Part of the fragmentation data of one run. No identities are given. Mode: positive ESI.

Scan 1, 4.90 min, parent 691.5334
mz,intensity
184.0733,11
301.1417,33
413.2646,100
691.5412,49

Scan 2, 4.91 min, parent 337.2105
mz,intensity
57.0727,8
59.0630,100
67.0568,2
71.0875,4
81.0705,5
83.0844,3
85.0993,3
95.0857,8
97.1045,5
109.1037,5
123.1144,3
137.1309,3
249.2572,2
254.1442,3
267.2694,5
279.0959,3
319.3412,7
337.2109,62

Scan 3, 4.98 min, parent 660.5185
mz,intensity
184.0724,34
270.3154,100
382.3957,3
382.4414,82
443.3750,4
555.4838,4

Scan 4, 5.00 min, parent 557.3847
mz,intensity
59.0661,4
71.0604,8
71.0667,3
279.1913,2
283.2665,5
284.2717,7
413.2648,9
540.4676,5
557.3796,100

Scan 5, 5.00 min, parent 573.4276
mz,intensity
86.0789,4
149.0707,9
324.3286,4
366.3351,17
443.3644,100
555.4234,47
573.4238,70

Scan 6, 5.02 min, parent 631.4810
mz,intensity
59.0620,19
146.9749,6
270.3048,8
301.1375,24
352.4027,11
353.4065,11
358.2465,27
376.2632,77
414.2789,7
426.4078,41
443.3588,56
488.3571,8
571.3032,26
571.3583,20
572.3808,100
573.4271,36
614.4683,20
614.5093,12

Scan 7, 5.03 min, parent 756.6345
mz,intensity
184.0735,4
270.3157,100
284.3431,3
338.3799,11
366.3492,9
366.3658,11
366.4098,50
425.3068,3
615.5045,12
615.5299,6
641.5681,3
641.6181,3
697.4452,9
697.4733,4
713.4802,6
738.4960,12
738.5631,3
756.6371,96

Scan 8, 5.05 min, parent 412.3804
mz,intensity
59.0642,8
71.0866,5
125.0959,12
254.2847,14
282.3162,17
323.3010,6
323.3183,7
324.3129,25
338.3416,9
338.3733,11
338.3915,7
354.3701,6
366.3750,7
377.3640,13
394.3810,7
394.4374,82
395.3927,55
412.3808,100

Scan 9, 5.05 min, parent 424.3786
mz,intensity
99.0437,4
113.1049,1
133.0809,1
254.2818,1
282.3159,7
298.3013,1
298.3167,1
323.2367,3
326.3355,4
350.3697,2
364.3767,2
366.3680,3
406.3826,5
406.4069,1
406.4497,3
407.3445,3
407.3900,12
424.3825,100

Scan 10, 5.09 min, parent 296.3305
mz,intensity
121.0279,3
149.0230,100
205.0858,17
279.1602,17
296.3315,36

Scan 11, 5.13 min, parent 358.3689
mz,intensity
254.2856,10
256.3006,15
256.9650,4
272.2946,16
338.3780,4
340.3792,100
341.0933,20
341.3616,8

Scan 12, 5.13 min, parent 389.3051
mz,intensity
59.0653,8
69.0763,7
111.0540,4
111.0919,15
129.0575,21
130.0593,13
147.0658,8
148.0740,8
149.0240,13
242.1959,5
260.1969,12
371.2754,7
371.3200,15
372.2265,9
372.3005,11
372.3150,40
372.3343,17
389.3097,100

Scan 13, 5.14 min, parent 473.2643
mz,intensity
59.0628,17
85.0690,4
171.0042,3
249.0631,5
305.1311,51
361.1893,96
413.2602,47
414.2642,6
417.2533,49
456.4030,20
473.2659,100

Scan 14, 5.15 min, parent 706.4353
mz,intensity
86.0961,1
104.1053,2
184.0730,29
185.0737,3
357.3894,3
543.3099,4
587.3417,5
590.3825,1
590.3988,1
646.3879,1
646.4144,5
646.4487,1
700.5024,1
704.2880,2
706.4330,100

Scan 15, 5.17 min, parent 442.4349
mz,intensity
59.0622,45
59.0869,1
88.1111,7
102.1233,5
155.0337,2
255.2630,3
268.2941,6
282.3015,1
282.3205,4
296.2928,6
313.1763,3
350.3556,5
407.2589,7
424.4084,9
425.3306,4
425.3867,11
425.4041,9
442.4310,100

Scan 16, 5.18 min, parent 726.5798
mz,intensity
184.0674,6
262.2513,26
262.2715,3
280.2632,5
301.1327,3
339.2857,2
339.2998,2
388.2599,3
516.5090,2
528.5096,20
546.5275,59
564.5195,3
564.5555,3
628.5436,4
708.5797,100
709.5829,3
726.5895,55

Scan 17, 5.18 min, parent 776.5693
mz,intensity
184.0747,13
339.2707,2
341.3107,2
356.3717,1
386.3180,3
386.3877,7
591.5153,2
591.5531,2
635.5464,2
661.6508,3
716.4387,8
776.5698,100

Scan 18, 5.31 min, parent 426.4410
mz,intensity
59.0614,31
88.1158,8
282.3150,11
284.2954,19
284.3185,7
296.3289,31
298.3114,13
338.3376,7
340.3556,16
368.3906,100
391.3602,12
408.3837,26
408.4234,21
408.4620,14
409.3453,13
409.3977,54
409.4198,9
426.4390,97

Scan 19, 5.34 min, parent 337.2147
mz,intensity
57.0725,4
59.0628,100
71.0873,2
81.0717,5
95.0857,3
109.1031,2
216.9524,3
236.1310,2
279.0899,2
319.2292,2
319.3541,4
320.2968,5
337.2136,68

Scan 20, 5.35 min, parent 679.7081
mz,intensity
184.0718,7
340.3579,100
679.7109,27

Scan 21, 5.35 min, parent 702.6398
mz,intensity
184.0731,45
185.0761,7
312.3629,100

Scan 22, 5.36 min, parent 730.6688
mz,intensity
149.0228,4
184.0736,7
264.2727,2
284.3221,2
312.3624,66
338.3658,4
339.2933,5
340.3915,100
391.2812,19
492.4747,3
654.5330,3
730.6707,34

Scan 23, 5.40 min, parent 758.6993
mz,intensity
184.0709,3
312.3621,100
573.4762,3
758.6991,33

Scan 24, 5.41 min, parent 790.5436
mz,intensity
184.0688,3
312.3599,8
337.2820,6
339.2840,5
599.4752,2
599.5081,6
600.5121,10
601.5105,40
603.5305,5
604.5259,2
604.5562,2
605.5543,50
647.5031,37
649.5207,5
732.5433,3
737.5009,5
773.5337,18
790.5486,100

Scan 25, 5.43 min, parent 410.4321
mz,intensity
59.0638,5
72.0836,5
132.1376,4
149.0246,2
150.0269,5
282.3209,3
322.3108,100
336.3269,9
339.3383,13
375.3643,5
392.4244,51
393.2945,4
393.3857,62

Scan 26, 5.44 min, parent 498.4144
mz,intensity
137.0955,3
165.0903,69
193.0854,18
211.0967,26
312.3592,4
372.9825,3
440.4391,4
463.3780,100
481.3908,4
498.4195,56

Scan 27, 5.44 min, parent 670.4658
mz,intensity
111.0459,3
119.0847,16
267.2719,5
391.3407,3
413.3335,8
515.3616,10
533.3780,16
533.4069,8
635.5345,3
653.4443,100
670.4731,61

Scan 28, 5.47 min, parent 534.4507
mz,intensity
88.1130,50
251.0594,4
256.3022,4
307.1133,8
312.3662,7
363.1731,18
397.0590,8
399.2558,3
419.2290,7
419.2401,8
427.1012,7
439.1325,4
461.2758,3
474.3383,6
475.2931,12
516.3890,3
517.3522,21
534.4509,100

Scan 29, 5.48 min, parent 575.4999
mz,intensity
59.0690,1
79.0566,1
149.0218,12
150.0228,2
161.1340,1
205.0884,3
206.0889,5
239.2470,3
249.2378,1
263.2480,1
279.1579,17
280.1593,15
296.1866,1
296.3236,1
297.3334,4
312.3692,1
515.3568,1
575.4997,100

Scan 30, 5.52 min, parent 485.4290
mz,intensity
59.0633,18
132.1371,22
265.2697,2
313.3682,3
326.3308,4
427.3992,3
427.4547,8
432.4313,5
450.4608,2
467.3559,5
468.3924,6
485.4291,100

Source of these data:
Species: Mus musculus
Treatment: high-fat diet plus streptozotocin
Strain: C57BL/6
Time: 24 weeks of age
Material: dorsal root ganglia
Project: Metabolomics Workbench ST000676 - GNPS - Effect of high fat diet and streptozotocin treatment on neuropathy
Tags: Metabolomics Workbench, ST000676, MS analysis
